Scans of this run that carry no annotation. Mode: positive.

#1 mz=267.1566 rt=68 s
++ (5–30 %): 137.132	174.997	185.093	185.162	231.142	233.232	237.238	248.214	249.146	251.229	265.214 | +++ (> 30 %): 267.156

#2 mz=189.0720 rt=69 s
+++ (> 30 %): 97.097	141.059	144.087	146.063	149.953	170.061

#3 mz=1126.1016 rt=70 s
+ (≤ 5 %): 132.084	207.022	207.106	250.909	312.170	369.203	390.006	522.471	662.016	663.878	726.693	792.010	922.995	923.025	923.963	931.837 | ++ (5–30 %): 189.074	206.097	789.986	922.011 | +++ (> 30 %): 188.070	205.096

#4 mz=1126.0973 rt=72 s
+ (≤ 5 %): 147.062	200.097	201.079	207.109	209.082	341.945	451.951	600.996	657.988	790.003	806.158	922.949	924.026	1013.906	1028.944	1072.770 | ++ (5–30 %): 189.075	206.100	922.003	923.014 | +++ (> 30 %): 188.070	205.097

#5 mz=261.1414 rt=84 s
+ (≤ 5 %): 132.093	175.105	244.115 | ++ (5–30 %): 90.056	105.032	143.108	145.081	167.100	170.107	171.102	189.159	199.065	207.135	226.111	227.163	237.977	243.129	245.092 | +++ (> 30 %): 261.141

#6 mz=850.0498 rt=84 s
+ (≤ 5 %): 216.951	287.871 | ++ (5–30 %): 155.001	175.991	238.967	244.931	245.943	248.914	249.188	357.952	411.945	451.967	469.962	484.001	523.964	563.964	583.985	675.992	809.016	810.013 | +++ (> 30 %): 808.010	850.046

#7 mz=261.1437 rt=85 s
+ (≤ 5 %): 207.147 | ++ (5–30 %): 133.104	155.985	198.101	243.089	259.081 | +++ (> 30 %): 261.140

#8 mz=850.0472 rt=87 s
+ (≤ 5 %): 245.932	299.918	304.930	328.964	337.111	359.950	362.079	396.673	501.006	583.971	676.970	693.999	695.959 | ++ (5–30 %): 175.989	228.908	339.939	431.942	543.960	675.982	809.002	850.037 | +++ (> 30 %): 808.001

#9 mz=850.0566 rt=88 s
+ (≤ 5 %): 263.946	267.008	297.925	303.122	452.889	523.980	603.993	848.393 | ++ (5–30 %): 215.972	235.078	236.966	245.938	248.922	269.935	431.967	471.966	563.962	616.067	675.978	809.016 | +++ (> 30 %): 807.998	850.052

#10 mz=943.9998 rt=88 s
+ (≤ 5 %): 243.087	360.794	416.789	527.110	558.067	725.138	806.727	902.000 | +++ (> 30 %): 943.992

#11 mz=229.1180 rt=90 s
+ (≤ 5 %): 123.113	166.899 | ++ (5–30 %): 85.110	86.092	118.077	121.063	167.074	173.159	184.116	185.157	193.186	211.105	211.206	226.075 | +++ (> 30 %): 183.110	229.115

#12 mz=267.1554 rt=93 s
+++ (> 30 %): 110.065	153.091	161.118	177.172	183.100	215.116	229.125	249.156	249.188	256.940

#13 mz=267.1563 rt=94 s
++ (5–30 %): 233.180	249.176 | +++ (> 30 %): 96.049	128.105	129.075	137.102	177.165	197.014	209.113	220.916	227.192	233.232	254.178

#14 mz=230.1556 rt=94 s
++ (5–30 %): 95.046	132.101	135.115	139.072	151.017	167.065	183.115	193.120	206.955	211.108	212.104 | +++ (> 30 %): 116.069	118.087	230.155

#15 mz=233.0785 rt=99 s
++ (5–30 %): 110.067	193.124	197.081	199.141	212.950	216.061	231.098 | +++ (> 30 %): 233.075

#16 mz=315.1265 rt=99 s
+ (≤ 5 %): 225.100	236.234 | ++ (5–30 %): 141.160	177.056	177.129	178.077	209.079	233.981	267.217 | +++ (> 30 %): 149.060	150.067

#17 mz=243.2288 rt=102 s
+++ (> 30 %): 97.065	121.099	125.094	143.109	182.043	183.101	185.071	201.187	206.116	207.136	215.055

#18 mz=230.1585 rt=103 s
++ (5–30 %): 123.115	167.966	199.058 | +++ (> 30 %): 86.095	97.065	107.050	107.104	116.066	117.091	147.042	166.872	180.077	181.056	186.999	191.181	193.125	194.165	211.102	212.156

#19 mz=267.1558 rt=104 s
++ (5–30 %): 159.090	210.107	227.199	228.808 | +++ (> 30 %): 97.067	123.112	147.113	165.156	199.029	221.111	238.134	249.149	250.105	251.161	265.133

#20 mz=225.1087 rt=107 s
+ (≤ 5 %): 198.182 | ++ (5–30 %): 81.064	97.099	113.967	121.056	139.038	151.072	169.120	178.058	202.976	207.145	209.191 | +++ (> 30 %): 225.107

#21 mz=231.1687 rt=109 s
++ (5–30 %): 97.063	103.073	116.066	128.041	132.098	139.069	148.060	197.128	222.041 | +++ (> 30 %): 231.166

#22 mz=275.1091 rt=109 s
+ (≤ 5 %): 181.067	207.873	273.117 | ++ (5–30 %): 116.032	147.084	153.098	231.091	239.193	248.089	252.002	257.260 | +++ (> 30 %): 275.111

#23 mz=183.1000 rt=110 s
++ (5–30 %): 131.974	160.973	165.164	166.092	177.980	181.048 | +++ (> 30 %): 159.973	183.097

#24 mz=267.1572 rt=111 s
++ (5–30 %): 109.102	129.053	145.098	183.093	189.133	191.080	209.118	216.133	229.047	231.139	233.230	237.217	249.153 | +++ (> 30 %): 267.154

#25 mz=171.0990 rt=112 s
++ (5–30 %): 111.117 | +++ (> 30 %): 171.097

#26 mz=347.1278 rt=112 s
+ (≤ 5 %): 177.124 | ++ (5–30 %): 121.060	153.053	204.083	233.085	276.109	345.125 | +++ (> 30 %): 185.079

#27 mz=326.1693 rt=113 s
++ (5–30 %): 110.073	156.080	163.109	165.163	181.085	183.094	199.173	210.898	213.124	257.108	265.139	281.166	303.369	304.198	306.249	307.129	324.169 | +++ (> 30 %): 199.205	212.145	280.167	285.276	326.166

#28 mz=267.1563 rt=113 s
++ (5–30 %): 186.072 | +++ (> 30 %): 97.102	161.075	170.058	198.023	205.086	209.076	217.196	223.199	230.197	233.227	249.139	251.159	251.189	265.245

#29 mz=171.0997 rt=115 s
++ (5–30 %): 153.089 | +++ (> 30 %): 171.099

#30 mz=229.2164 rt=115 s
++ (5–30 %): 117.075	122.077	135.116	145.956	148.060	153.093	163.150	211.096	213.080	221.216 | +++ (> 30 %): 229.220

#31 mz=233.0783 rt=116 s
+ (≤ 5 %): 199.150 | ++ (5–30 %): 137.126	139.076	181.086	201.086	207.966	214.083	216.126	217.141 | +++ (> 30 %): 233.075

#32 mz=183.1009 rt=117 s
+ (≤ 5 %): 95.084 | ++ (5–30 %): 128.993	139.981	141.961	148.081	165.091	179.983 | +++ (> 30 %): 159.969	183.099

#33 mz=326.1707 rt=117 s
+ (≤ 5 %): 97.103	122.094	133.101	138.103 | ++ (5–30 %): 115.078	156.086	177.090	177.164	179.174	212.212	223.092	265.141	267.127	280.162	281.169	286.271	297.164	303.299	308.157 | +++ (> 30 %): 326.174

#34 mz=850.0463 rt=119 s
+ (≤ 5 %): 315.105	471.957	655.965	656.985	675.012	749.073	808.222 | ++ (5–30 %): 357.959	411.938	462.007	523.988	532.943	543.959	547.015	563.976	675.977	676.987	693.980	809.000	809.992 | +++ (> 30 %): 807.997	850.041

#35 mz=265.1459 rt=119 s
++ (5–30 %): 120.078	120.947	159.115	172.101	174.051	177.967	208.101	215.053	224.959	226.951	247.130	249.174 | +++ (> 30 %): 265.145

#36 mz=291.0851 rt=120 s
+ (≤ 5 %): 97.064	115.071	127.032	130.057	135.045	147.043	151.045	161.052	170.051	176.092	183.176	189.053	208.065	249.021	255.115	273.070 | ++ (5–30 %): 179.077	207.065 | +++ (> 30 %): 123.042	139.036	165.051	291.082

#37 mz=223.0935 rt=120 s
+ (≤ 5 %): 195.006 | +++ (> 30 %): 223.092

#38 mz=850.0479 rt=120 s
+ (≤ 5 %): 139.041	227.926	276.962	317.929	476.235	541.939	544.001	544.942	609.287	635.963	677.021 | ++ (5–30 %): 245.938	246.994	389.934	451.956	480.058	563.964	675.965	695.984	808.994 | +++ (> 30 %): 807.991	850.043

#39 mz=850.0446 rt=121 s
+ (≤ 5 %): 228.912	245.936	277.950	281.125	303.178	344.086	471.950	543.955 | ++ (5–30 %): 299.921	329.928	339.947	340.917	431.943	563.955	655.963	675.973	676.977	693.990	809.005	810.048	850.054 | +++ (> 30 %): 807.996

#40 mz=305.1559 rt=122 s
++ (5–30 %): 138.055	171.092	193.085	196.110	226.136	244.143	245.069	303.205 | +++ (> 30 %): 132.102	137.058	192.985	227.914	245.134	274.129	287.218	301.173	303.082	303.128

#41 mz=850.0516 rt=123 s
+ (≤ 5 %): 203.047 | ++ (5–30 %): 227.928	232.911	237.941	254.986	260.960	319.927	337.186	359.941	388.995	405.116	431.938	501.146	523.971	543.957	562.234	563.948	564.971	675.978 | +++ (> 30 %): 808.000	809.005	850.049

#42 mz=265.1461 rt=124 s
++ (5–30 %): 107.082	120.079	126.090	133.102	149.134	161.092	168.096	175.075	175.113	187.112	193.082	201.126	203.103	207.072	208.106	218.963	225.081	230.128	247.128	249.153	263.138 | +++ (> 30 %): 265.146

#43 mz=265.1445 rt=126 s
++ (5–30 %): 109.060	159.082	197.894	205.120	221.123	225.125 | +++ (> 30 %): 105.074	143.105	159.123	165.088	166.085	189.125	195.012	201.120	219.077	219.217	263.139	265.145

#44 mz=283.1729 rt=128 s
++ (5–30 %): 81.035	89.058	109.061	121.104	133.085	137.136	146.047	176.012	187.118	195.115	195.182	203.065	207.212	219.214	239.151	243.227	245.223	265.135	265.251	267.151	281.160 | +++ (> 30 %): 283.172

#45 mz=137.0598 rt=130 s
++ (5–30 %): 122.041 | +++ (> 30 %): 137.059

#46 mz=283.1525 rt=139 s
++ (5–30 %): 85.066	120.081	123.118	137.090	139.113	157.122	165.053	167.029	185.117	193.123	227.174	232.988	237.218	239.097	243.228	247.141	249.105	264.234	265.142	265.242	266.253 | +++ (> 30 %): 283.151

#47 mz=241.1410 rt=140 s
++ (5–30 %): 117.058	151.115	153.085	161.130	165.092	181.052	181.087	187.074	197.134	206.130	225.056 | +++ (> 30 %): 241.141

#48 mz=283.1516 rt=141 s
+ (≤ 5 %): 235.133	239.121	240.235 | ++ (5–30 %): 80.946	95.088	125.119	129.091	179.107	187.081	189.108	193.087	207.139	225.109	242.214	243.233	244.243	265.137	265.259	266.149	281.128	281.209 | +++ (> 30 %): 283.150

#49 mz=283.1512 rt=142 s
+ (≤ 5 %): 173.089	181.087	208.114	267.116	267.147 | ++ (5–30 %): 135.078	139.051	153.163	174.124	181.191	199.071	205.107	207.025	209.071	240.222	247.238	259.119	265.143	265.250	266.142	281.140 | +++ (> 30 %): 283.150

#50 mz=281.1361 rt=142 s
++ (5–30 %): 217.014	221.036 | +++ (> 30 %): 109.062	184.099	187.110	197.055	221.080	257.135	264.124	265.147	267.064	279.118

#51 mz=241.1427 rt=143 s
++ (5–30 %): 123.043	132.105	143.112	153.129	181.087	183.098	184.120	184.184	194.127	197.124	205.194	207.135	222.115 | +++ (> 30 %): 241.139

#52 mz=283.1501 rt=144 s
+ (≤ 5 %): 99.081	131.083	162.853	171.140	183.080	184.100	194.133	195.176	197.126	205.194	225.215	237.223	247.233	248.243	249.120	265.115	267.151 | ++ (5–30 %): 97.066	182.163	265.147	281.142 | +++ (> 30 %): 283.151

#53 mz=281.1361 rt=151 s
+ (≤ 5 %): 163.068	252.852 | ++ (5–30 %): 110.109	111.062	129.086	183.108	201.090	201.113	206.158	234.059	240.085	247.149	263.134	265.146	279.125 | +++ (> 30 %): 281.137

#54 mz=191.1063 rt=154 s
++ (5–30 %): 121.099	149.058	150.064	155.105 | +++ (> 30 %): 131.047	191.103

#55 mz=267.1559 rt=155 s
+ (≤ 5 %): 95.081	99.041	159.075	161.091	187.075	189.087	193.087	204.066	205.080	206.089	213.092	216.073	227.090	227.120	237.109	250.143	251.117 | ++ (5–30 %): 231.101	249.144	250.115 | +++ (> 30 %): 249.113	267.157

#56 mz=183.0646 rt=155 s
+ (≤ 5 %): 113.962 | ++ (5–30 %): 85.064	105.039	121.030	124.049	141.081	155.067	165.089	165.129	166.121	170.061 | +++ (> 30 %): 97.968	123.043	140.049	183.061

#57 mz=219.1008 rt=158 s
+ (≤ 5 %): 144.042 | ++ (5–30 %): 129.073	154.993	160.045	174.069	175.144	183.067	189.089	200.135	201.031	203.093 | +++ (> 30 %): 219.099

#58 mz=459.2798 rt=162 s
++ (5–30 %): 84.042	89.059	90.065	110.073	134.086	178.120	179.128	221.136	239.148	249.124	251.126	261.150	283.183	327.204	367.115	415.257	416.262	441.264	457.184 | +++ (> 30 %): 133.086	177.110	459.284

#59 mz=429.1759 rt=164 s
++ (5–30 %): 173.095	174.072	175.114	181.044	194.091	199.105	201.090	206.084	208.136	211.144	233.080	234.112	249.110	253.145	279.122	285.143	304.086	309.157	427.202 | +++ (> 30 %): 219.104	233.106	251.127

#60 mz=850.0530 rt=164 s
++ (5–30 %): 237.111	249.110	249.905	267.123	278.984	295.133	319.940	328.960	337.954	359.949	369.236	411.265	459.246	549.162	563.982	596.017	655.996	675.986	734.268	808.996 | +++ (> 30 %): 808.003	850.046

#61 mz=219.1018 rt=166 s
++ (5–30 %): 99.040	131.082	156.080	160.083	170.058	174.065	175.062	190.098	201.088 | +++ (> 30 %): 189.087	219.099

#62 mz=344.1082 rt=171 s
+ (≤ 5 %): 107.087	132.103	141.043	145.050	165.123	200.061	213.160	225.164	244.088	249.101	267.165	269.126	309.092	326.088	327.129	342.198 | ++ (5–30 %): 97.029	163.075	182.054	199.061	325.085 | +++ (> 30 %): 181.048

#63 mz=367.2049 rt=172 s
++ (5–30 %): 101.059	157.093	159.122	160.059	171.113	173.133	176.012	181.054	183.100	191.098	201.119	205.159	218.126	249.110	307.148	313.081	330.195	349.170 | +++ (> 30 %): 236.135	365.129	365.195	367.205

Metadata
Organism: Homo sapiens
Instrument: maXis
Preparation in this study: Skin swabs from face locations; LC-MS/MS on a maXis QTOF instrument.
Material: facial skin swab
Time: day 1, 24 hours after first use
Treatment: Colgate facial cleanser
Study: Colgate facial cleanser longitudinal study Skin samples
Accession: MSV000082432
